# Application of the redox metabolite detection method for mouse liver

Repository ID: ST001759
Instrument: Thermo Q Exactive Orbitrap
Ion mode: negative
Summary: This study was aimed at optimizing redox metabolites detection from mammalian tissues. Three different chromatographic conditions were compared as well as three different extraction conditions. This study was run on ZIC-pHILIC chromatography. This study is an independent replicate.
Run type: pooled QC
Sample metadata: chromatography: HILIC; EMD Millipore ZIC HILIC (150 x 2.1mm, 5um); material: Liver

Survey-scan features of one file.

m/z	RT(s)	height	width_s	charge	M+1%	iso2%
276.987	587	7.5e4	2	-	-	-
229.986	587	7.5e4	5	-	-	-
275.013	587	7.2e4	2	-	-	-
416.947	587	6.8e4	5	-	-	-
350.975	587	6.7e4	5	-	-	-
239.140	587	6.6e4	3	-	-	-
363.074	587	6.0e4	2	-	-	-
286.060	587	5.8e4	5	-	-	-
180.989	587	5.8e4	6	-	-	-
277.943	587	5.1e4	3	-	-	-
244.985	587	4.8e4	3	-	-	-
179.056	587	4.6e4	16	-	-	-
163.025	587	4.3e4	20	-	-	-
236.979	587	3.9e4	2	-	-	-
166.015	587	3.5e4	15	-	-	-
111.045	587	3.4e4	79	-	-	-
247.094	587	2.9e4	7	-	-	-
174.041	587	2.8e4	21	-	-	-
278.999	587	2.5e4	6	-	-	-
173.046	587	2.4e4	12	-	-	-
152.981	587	2.3e4	11	-	-	-
130.051	587	2.2e4	6	-	-	-
212.075	587	2.2e4	27	-	-	-
343.967	587	2.2e4	3	-	-	-
196.011	587	2.1e4	6	-	-	-
227.129	587	2.0e4	5	-	-	-
133.014	587	1.8e4	8	-	-	-
294.994	587	1.8e4	6	-	-	-
540.054	587	1.8e4	5	-	-	-
139.015	587	1.7e4	6	-	-	-
382.544	587	1.7e4	5	-	-	-
347.060	587	1.7e4	6	-	-	-
336.899	587	1.7e4	8	-	-	-
221.082	587	1.6e4	6	-	-	-
335.017	589	2.5e4	3	-	-	-
547.018	589	7.2e4	11	1	26	-
116.960	589	4.4e4	371	-	-	-
130.087	589	4.2e4	15	-	-	-
116.072	589	4.1e4	18	-	-	-
482.040	589	3.7e4	11	2	42	-
